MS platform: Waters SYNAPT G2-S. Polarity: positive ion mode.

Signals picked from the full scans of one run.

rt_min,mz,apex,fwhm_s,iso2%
1.64,116.987,1.8e2,2,-
1.64,384.562,1.1e2,3,-
1.64,143.018,1.0e2,3,-
1.64,508.012,9.2e1,2,-
1.65,172.944,1.5e2,2,-
1.65,142.035,1.1e2,4,-
1.65,136.931,1.4e2,3,-
1.65,182.191,1.3e2,2,-
1.65,429.035,1.1e2,2,-
1.66,149.024,3.2e2,2,-
1.66,171.150,2.8e2,3,-
1.66,768.123,1.6e2,2,-
1.67,214.953,1.8e2,3,-
1.67,105.035,1.3e2,2,-
1.67,157.976,8.6e1,4,-
1.69,158.013,1.1e2,3,-
1.69,165.005,3.0e2,3,-
1.69,177.128,2.0e2,4,-
1.69,219.058,1.2e2,3,-
1.72,84.996,8.5e1,3,-
1.73,140.002,3.6e2,3,-
1.73,125.027,1.5e2,5,-
1.73,181.109,1.2e2,1,-
1.73,413.266,1.1e2,4,-
1.74,170.098,1.9e2,5,-
1.74,99.979,1.3e2,3,-
1.74,84.000,1.3e2,8,-
1.74,143.019,9.1e1,1,-
1.74,128.954,2.7e2,4,-
1.74,197.129,1.6e2,3,-
1.74,183.113,3.2e2,1,-
1.74,125.025,1.5e2,3,-
1.75,768.123,1.3e2,2,-
1.75,170.129,1.5e2,5,-
1.75,136.932,1.7e2,2,-
1.75,104.993,8.8e1,2,-
1.76,132.103,1.7e2,2,-
1.76,186.949,1.0e2,2,-
1.76,122.061,1.1e2,5,-
1.77,175.052,8.7e1,3,-
1.77,126.023,2.1e2,3,-
1.78,161.094,1.6e2,10,-
1.78,195.120,1.2e2,1,-
1.79,240.987,2.1e2,4,-
1.79,111.092,3.1e2,1,-
1.79,149.025,2.6e2,2,-
1.79,195.123,1.6e2,7,-
1.79,187.127,1.6e2,3,-
1.80,112.981,1.0e2,2,-
1.81,256.968,2.7e2,4,-
1.81,170.095,2.0e2,2,-
1.81,102.969,1.6e2,4,-
1.81,262.982,1.2e2,2,-
1.82,126.021,1.9e2,3,-
1.82,125.025,9.2e1,3,-
1.82,429.239,8.5e1,3,-
1.83,183.113,3.6e2,5,-
1.83,158.012,1.2e2,3,-
1.83,149.025,2.8e2,2,-
1.83,301.076,1.9e2,2,-
1.83,84.996,1.8e2,1,-
1.83,99.979,1.7e2,2,-
1.83,136.932,1.5e2,6,-
1.83,768.119,1.9e2,2,-
1.83,384.563,1.5e2,5,-
1.85,163.040,1.4e2,2,-
1.85,135.044,9.6e1,2,-
1.85,214.956,1.6e2,2,-
1.85,508.004,1.0e2,7,-
1.86,170.128,2.3e2,1,-
1.87,104.993,1.0e2,4,-
1.88,384.568,2.5e2,2,-
1.88,165.005,2.2e2,2,-
1.88,149.024,2.0e2,2,-
1.88,199.182,1.4e2,3,-
1.89,187.125,1.1e2,1,-
1.89,161.098,2.6e2,1,-
1.89,99.979,1.3e2,8,-
1.90,142.034,1.1e2,3,-
1.90,149.025,2.6e2,8,-
1.90,413.263,7.8e1,3,-
1.93,105.034,9.4e1,5,-
1.94,158.996,1.4e2,3,-
1.95,149.023,2.6e2,2,-
1.95,142.036,1.4e2,9,-
1.96,101.009,1.6e2,3,-
1.96,130.933,7.0e1,2,-
1.97,128.954,2.2e2,3,-
1.97,172.943,1.7e2,8,-
1.97,84.996,1.6e2,1,-
1.97,195.119,1.1e2,8,-
1.98,157.043,2.7e2,6,-
1.99,150.111,1.4e2,2,-
1.99,170.129,2.2e2,4,-
1.99,768.124,1.8e2,2,-
1.99,507.997,1.4e2,5,-
1.99,304.944,6.1e1,2,-
2.01,140.004,1.4e2,2,-
2.02,240.988,2.3e2,6,-
2.02,159.059,8.5e1,2,-
2.02,158.997,8.2e1,4,-
2.02,170.097,1.8e2,4,-
2.03,240.984,1.6e2,2,-
2.04,175.055,5.9e1,2,-
2.05,177.129,1.9e2,5,-
2.05,182.190,7.8e1,4,-
2.06,180.979,7.6e1,3,-
2.06,384.564,2.7e2,2,-
2.06,281.100,9.6e1,2,-
2.07,101.009,1.8e2,9,-
2.07,125.026,1.6e2,2,-
2.08,768.115,1.6e2,3,-
2.08,163.040,1.2e2,1,-
2.08,143.020,1.2e2,4,-
2.08,768.122,2.0e2,1,-
2.09,111.092,2.7e2,1,-
2.10,222.113,7.4e1,2,-
2.10,161.096,1.8e2,4,-
2.10,158.013,1.3e2,7,-
2.10,140.095,5.5e1,2,-
2.10,197.129,1.4e2,4,-
2.11,172.944,1.2e2,3,-
2.14,132.103,1.7e2,7,-
2.14,149.024,2.3e2,5,-
2.15,214.955,2.5e2,3,-
2.15,195.121,1.1e2,6,-
2.15,508.001,1.7e2,1,-
2.15,83.999,2.7e2,1,-
2.15,125.027,2.6e2,2,-
2.15,165.004,1.8e2,2,-
2.17,136.932,2.1e2,7,-
2.17,170.130,1.9e2,6,-
2.17,187.147,9.1e1,2,-
2.17,768.124,1.8e2,2,-
2.17,129.103,1.7e2,4,-
2.17,84.995,1.4e2,7,-
2.17,338.968,9.5e1,6,-
2.19,240.988,3.5e2,2,-
2.20,126.022,1.6e2,4,-
2.20,111.092,2.4e2,3,-
2.20,384.564,1.5e2,10,-
2.20,413.269,1.0e2,4,-
2.21,180.108,1.7e2,2,-
2.21,136.076,1.4e2,2,-
2.22,172.945,2.1e2,5,-
2.22,105.034,1.2e2,2,-
2.22,429.039,1.2e2,3,-
2.22,83.999,9.1e1,1,-
2.22,128.954,2.0e2,5,-
2.22,281.101,1.7e2,6,-
2.23,768.133,7.7e1,2,-
2.23,301.076,7.6e1,3,-
2.25,170.099,1.1e2,3,-
2.25,165.004,1.0e2,2,-
2.25,91.055,1.0e2,4,-
2.26,158.013,1.1e2,3,-
2.26,99.979,1.5e2,9,-
2.26,125.027,1.7e2,3,-
2.27,194.121,2.9e2,5,-
2.27,214.954,2.0e2,9,-
2.27,170.129,1.6e2,8,-
2.27,134.943,1.0e2,2,-
2.29,140.094,1.6e2,6,-
2.29,163.040,1.4e2,6,-
2.29,132.102,1.3e2,10,-
2.31,177.128,2.0e2,3,-
2.32,102.969,1.7e2,6,-
2.32,89.071,8.7e1,7,-
2.35,105.034,1.3e2,9,-
2.35,195.122,1.2e2,4,-
2.36,301.075,1.4e2,6,-
2.36,122.060,1.2e2,10,-
2.36,161.097,2.6e2,7,-
2.36,158.012,1.5e2,2,-
2.37,150.112,3.6e2,7,-
2.37,156.076,1.3e2,7,-
2.37,130.934,1.3e2,7,-
2.38,139.051,8.2e1,6,-
2.38,187.126,1.2e2,11,-
2.38,199.181,1.2e2,9,-
2.39,182.191,1.5e2,4,-
2.40,240.986,2.5e2,9,-
2.41,170.097,2.7e2,3,-
2.43,83.999,1.6e2,3,-
2.43,281.099,1.2e2,6,-
2.43,278.909,6.8e1,4,-
2.43,164.130,6.3e1,5,-
2.44,157.044,2.6e2,7,-
2.44,384.565,2.8e2,5,-
2.44,198.978,1.4e2,8,-
2.44,338.967,1.1e2,5,-
2.46,768.127,1.7e2,4,-
2.46,126.023,1.4e2,4,-
2.46,240.987,2.8e2,6,-
2.46,142.036,2.0e2,4,-
2.46,296.958,1.0e2,5,-
2.46,187.126,1.0e2,3,-
2.47,159.058,1.4e2,3,-
2.49,161.094,9.1e1,3,-
2.49,143.019,1.1e2,7,-
2.50,240.991,3.3e2,2,-
2.50,129.102,1.8e2,2,-
2.50,170.130,1.4e2,4,-
2.51,125.026,3.0e2,2,-
2.51,101.009,2.7e2,9,-
2.51,200.972,9.2e1,3,-
2.51,214.954,3.0e2,7,-
2.51,413.264,1.4e2,4,-
2.52,175.054,1.0e2,6,-
2.52,105.034,9.4e1,9,-
2.52,128.955,2.0e2,3,-
2.52,177.128,2.0e2,5,-
2.52,158.012,1.4e2,2,-
2.52,241.989,1.1e2,5,-
2.53,136.932,1.9e2,5,-
2.53,182.191,1.6e2,4,-
2.53,301.077,1.5e2,5,-
2.56,111.092,3.0e2,8,-
2.57,429.043,1.6e2,1,-
2.57,122.060,1.5e2,5,-
2.57,126.079,1.0e2,5,-
2.57,242.987,5.7e1,4,-
2.57,84.000,9.9e1,8,-
2.57,192.890,8.3e1,5,-
2.59,156.966,1.3e2,3,-
2.60,180.106,1.2e2,5,-
2.60,149.024,3.0e2,3,-
2.60,119.035,8.9e1,3,-
2.61,768.117,1.9e2,8,-
2.61,322.989,7.4e1,3,-
2.61,170.094,1.3e2,4,-
2.61,301.073,9.5e1,2,-
2.61,177.129,8.2e1,1,-
2.62,197.129,1.8e2,4,-
2.62,219.056,1.2e2,2,-
2.63,84.996,1.7e2,4,-
2.63,164.128,6.8e1,4,-
2.63,112.922,8.4e1,4,-
2.63,242.984,8.2e1,4,-
2.63,180.980,4.8e1,4,-
2.65,102.969,1.7e2,14,-
2.65,195.122,1.4e2,3,-
2.65,99.979,8.0e1,2,-
2.65,101.009,1.8e2,5,-
2.66,187.126,1.5e2,6,-
2.66,83.998,1.4e2,4,-
2.68,111.092,2.8e2,8,-
2.68,89.072,7.7e1,4,-
2.69,171.149,2.8e2,6,-
2.69,181.109,1.1e2,11,-
2.69,508.003,1.2e2,9,-
2.70,143.019,1.1e2,2,-
2.72,125.026,2.5e2,2,-
2.72,126.022,1.8e2,5,-
2.72,338.967,1.1e2,5,-
2.72,241.989,7.7e1,2,-
2.73,161.095,9.2e1,7,-
2.74,130.934,1.0e2,5,-
2.74,170.097,8.6e1,3,-
2.76,150.114,2.5e2,17,-
2.76,136.076,8.5e1,2,-
2.76,403.538,8.4e1,2,-
2.77,157.043,2.2e2,16,-
2.77,187.128,1.5e2,5,-
2.77,100.971,1.0e2,4,-
2.77,180.975,7.1e1,3,-
2.77,132.102,4.0e1,3,-
2.78,768.131,1.2e2,6,-
2.79,154.935,1.8e2,9,-
2.79,84.996,1.4e2,6,-
2.79,198.978,1.2e2,5,-
2.79,150.110,1.2e2,3,-
2.79,384.567,2.2e2,4,-
2.81,122.062,2.3e2,2,-
2.81,149.026,2.2e2,4,-
2.81,197.128,1.7e2,6,-
2.81,508.011,1.5e2,4,-
2.81,170.130,1.1e2,9,-
2.82,157.042,2.3e2,3,-
2.82,199.182,2.1e2,2,-
2.82,281.101,1.5e2,3,-
2.82,143.019,1.2e2,6,-
2.82,236.896,9.7e1,4,-
2.82,112.922,9.2e1,6,-
2.82,102.969,2.8e2,2,-
2.82,214.952,1.7e2,3,-
2.83,125.028,2.2e2,4,-
2.85,170.097,1.5e2,3,-
2.85,159.060,1.3e2,5,-
2.86,183.113,3.0e2,8,-
2.86,83.998,1.2e2,4,-
2.86,768.112,1.7e2,4,-
2.87,222.113,8.4e1,2,-
2.88,413.266,1.5e2,2,-
2.88,157.976,1.1e2,6,-
2.88,99.980,1.7e2,6,-
2.89,240.988,2.9e2,4,-
2.89,102.969,1.5e2,3,-
2.90,172.948,1.3e2,2,-
2.90,105.033,1.2e2,3,-
2.90,301.074,8.2e1,2,-
2.90,159.058,8.3e1,5,-
2.90,214.954,3.3e2,2,-
2.90,128.954,1.8e2,1,-
2.91,157.044,3.0e2,7,-
2.91,219.060,1.2e2,4,-
2.93,142.035,1.9e2,7,-
2.94,100.972,1.3e2,5,-
2.98,136.932,2.3e2,6,-
2.98,170.097,1.6e2,8,-
2.99,236.901,1.6e2,5,-
2.99,338.966,1.5e2,5,-
3.00,84.000,2.4e2,6,-
3.00,183.111,1.8e2,2,-
3.00,104.993,9.0e1,9,-
3.01,111.092,3.1e2,6,-
3.01,170.095,1.2e2,6,-
3.03,214.954,3.5e2,8,-
3.03,170.128,1.8e2,7,-
3.03,126.022,1.8e2,2,-
3.03,122.060,1.6e2,6,-
3.03,296.958,1.1e2,5,-
3.04,172.944,2.1e2,5,-
3.04,128.954,1.9e2,3,-
3.05,219.058,1.9e2,8,-
3.05,154.933,1.4e2,4,-
3.05,198.975,1.2e2,4,-
3.05,177.128,1.8e2,4,-
3.05,384.562,1.7e2,5,-
3.05,195.122,8.1e1,9,-
3.07,136.932,2.3e2,4,-
3.08,180.979,1.1e2,1,-
3.08,759.225,7.8e1,2,-
3.08,241.988,1.6e2,1,-
3.08,122.061,1.5e2,2,-
3.08,768.116,1.2e2,7,-
3.08,129.103,8.0e1,4,-
3.09,84.996,2.2e2,7,-
3.09,105.033,9.2e1,2,-
3.10,149.026,1.9e2,9,-
3.10,429.238,6.5e1,7,-
3.10,212.936,1.9e2,4,-
3.11,111.092,3.4e2,4,-
3.11,139.050,1.5e2,3,-
3.12,197.128,2.2e2,6,-
3.12,210.113,1.2e2,4,-
3.12,508.006,9.7e1,6,-
3.12,175.056,6.9e1,8,-
3.12,172.943,2.3e2,9,-
3.14,149.023,3.2e2,4,-
3.14,172.946,2.2e2,3,-
3.14,143.020,2.0e2,7,-
3.14,161.096,1.9e2,5,-
3.14,150.115,1.6e2,5,-
3.14,99.980,1.6e2,6,-
3.14,104.992,1.2e2,4,-
3.14,301.075,9.1e1,4,-
3.14,180.976,1.7e2,7,-
3.15,83.999,2.6e2,5,-
3.15,130.933,1.3e2,7,-
3.18,240.990,3.4e2,6,-
3.18,125.027,2.2e2,9,-
3.19,170.129,1.9e2,3,-
3.19,135.045,1.5e2,4,-
3.19,142.036,1.4e2,8,-
3.21,122.062,1.2e2,3,-
3.21,170.095,1.5e2,2,-
3.22,385.063,1.6e2,2,-
3.22,338.973,1.2e2,4,-
3.23,111.093,2.7e2,2,-
3.23,121.039,1.1e2,3,-
3.24,197.128,2.0e2,3,-
3.24,156.967,1.8e2,2,-
3.24,134.941,6.3e1,4,-
3.25,150.113,3.1e2,3,-
3.25,84.996,2.6e2,8,-
3.25,187.127,1.8e2,3,-
3.26,175.054,1.6e2,4,-
3.26,210.111,1.6e2,4,-
3.26,100.972,1.0e2,2,-
3.26,74.098,8.3e1,4,-
3.26,112.923,8.2e1,7,-
3.26,219.056,1.3e2,5,-
3.27,384.566,1.7e2,4,-
3.27,143.020,9.8e1,2,-
3.28,429.041,9.5e1,4,-
3.29,136.932,3.0e2,5,-
3.29,262.983,1.0e2,4,-
3.29,157.042,2.3e2,4,-
3.31,126.023,2.6e2,4,-
3.31,170.129,2.3e2,3,-
3.31,768.123,1.9e2,4,-
3.31,129.103,1.0e2,4,-
3.32,197.130,2.4e2,3,-
3.32,158.012,1.8e2,4,-
3.33,183.116,1.6e2,4,-
3.33,191.145,1.0e2,3,-
3.33,163.038,8.7e1,5,-
3.34,240.990,2.4e2,8,-
3.34,177.128,1.4e2,4,-
